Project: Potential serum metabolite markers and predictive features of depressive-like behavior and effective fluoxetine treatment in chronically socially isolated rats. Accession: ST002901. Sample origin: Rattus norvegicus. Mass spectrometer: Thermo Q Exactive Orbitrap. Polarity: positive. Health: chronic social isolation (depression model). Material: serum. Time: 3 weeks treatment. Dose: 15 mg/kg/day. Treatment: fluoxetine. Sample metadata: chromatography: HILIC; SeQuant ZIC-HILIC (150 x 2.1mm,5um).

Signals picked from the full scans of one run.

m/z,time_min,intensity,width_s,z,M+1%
102.1276,12.51,1.6e5,969,-,-
124.0887,12.51,1.1e5,36,-,-
310.1125,12.51,9.0e4,36,-,-
270.9770,12.51,5.4e4,17,-,-
273.0815,12.51,4.7e4,13,-,-
216.9224,12.51,3.6e4,17,-,-
380.2550,12.51,3.6e4,102,-,-
291.1181,12.51,3.1e4,20,-,-
122.0712,12.51,2.8e4,56,-,-
86.0234,12.51,2.5e4,29,-,-
402.1256,12.57,2.9e5,20,1,18
212.1001,12.57,1.6e5,13,-,-
860.4707,12.57,1.1e5,20,1,40
113.1072,12.63,1.6e6,20,1,6
129.1021,12.63,4.7e5,23,-,-
249.0452,12.63,1.6e5,10,-,-
406.1324,12.63,7.7e4,20,-,-
183.0097,12.63,4.4e4,66,-,-
230.1134,12.63,4.3e4,20,-,-
144.9819,12.68,1.0e6,43,-,-
61.0398,12.68,8.6e5,79,-,-
188.0551,12.68,2.1e5,13,-,-
227.0634,12.68,2.0e5,10,-,-
302.2066,12.68,1.7e5,39,-,-
198.0039,12.68,3.2e4,73,-,-
222.1486,12.68,2.0e4,59,-,-
220.0664,12.74,1.0e6,17,-,-
177.1000,12.74,7.4e5,10,-,-
84.0806,12.74,6.2e5,36,-,-
114.0548,12.74,5.5e5,13,-,-
104.0705,12.74,3.7e5,69,-,-
125.0151,12.74,3.7e5,99,-,-
133.0969,12.74,3.6e5,10,-,-
160.0734,12.74,3.3e5,16,-,-
141.0656,12.74,3.0e5,13,-,-
177.0867,12.74,2.6e5,16,-,-
60.0446,12.74,2.5e5,23,-,-
153.0632,12.74,1.9e5,13,-,-
271.0481,12.74,1.9e5,13,-,-
181.0583,12.74,1.5e5,17,-,-
142.0497,12.74,1.5e5,16,-,-
66.0339,12.74,1.4e5,973,-,-
79.9897,12.74,1.3e5,66,-,-
130.0972,12.74,1.1e5,20,-,-
83.0684,12.74,1.0e5,23,-,-
156.0419,12.74,4.8e4,89,-,-
103.0864,12.74,4.0e4,184,-,-
68.0495,12.74,3.6e4,36,-,-
228.2683,12.74,3.2e4,43,-,-
520.5074,12.74,3.2e4,92,-,-
238.0826,12.74,3.1e4,53,-,-
212.0948,12.74,3.0e4,92,-,-
182.0088,12.74,2.7e4,30,-,-
82.0651,12.74,2.7e4,63,-,-
121.0840,12.74,2.6e4,92,-,-
123.0853,12.79,1.4e6,92,-,-
122.0809,12.79,8.7e5,13,-,-
83.0578,12.79,5.3e5,36,1,6
176.1130,12.79,1.5e5,13,-,-
417.1434,12.79,1.4e5,13,-,-
240.1056,12.79,9.7e4,145,-,-
758.5674,12.79,9.1e4,138,-,-
60.0809,12.79,6.4e4,119,-,-
77.0911,12.79,3.4e4,89,-,-
240.1008,12.79,3.3e4,33,-,-
105.0440,12.79,2.9e4,23,-,-
256.1750,12.79,2.8e4,89,-,-
806.5650,12.79,2.5e4,69,-,-
147.9834,12.79,2.5e4,89,-,-
75.0556,12.79,2.2e4,36,-,-
92.0367,12.79,2.0e4,40,-,-
76.0393,12.84,7.5e5,66,-,-
130.1589,12.84,5.3e5,53,-,-
288.0740,12.84,2.4e5,16,-,-
286.1392,12.84,1.7e5,16,-,-
270.0636,12.84,1.6e5,20,-,-
228.1703,12.84,1.4e5,13,-,-
191.0659,12.84,1.1e5,10,-,-
252.1071,12.84,8.5e4,10,-,-
288.0535,12.84,6.1e4,13,-,-
142.1225,12.84,5.6e4,286,-,-
83.0801,12.84,5.1e4,76,-,-
239.0967,12.84,4.2e4,115,-,-
288.1909,12.84,3.5e4,23,-,-
310.0557,12.84,3.5e4,30,-,-
368.4241,12.84,3.1e4,99,-,-
366.3356,12.84,2.9e4,59,-,-
221.0918,12.84,2.2e4,76,-,-
114.0661,12.90,8.3e5,23,-,-
60.0558,12.90,5.3e5,115,-,-
401.1732,12.90,2.7e5,13,-,-
126.0218,12.90,1.1e5,85,-,-
315.6333,12.90,5.2e4,20,-,-
342.3356,12.90,5.0e4,26,-,-
454.1543,12.90,4.5e4,16,-,-
292.1018,12.90,4.3e4,26,-,-
228.2319,12.90,3.4e4,102,-,-
811.6002,12.90,2.7e4,89,-,-
127.0500,12.90,2.4e4,96,-,-
270.1000,12.96,3.9e5,10,-,-
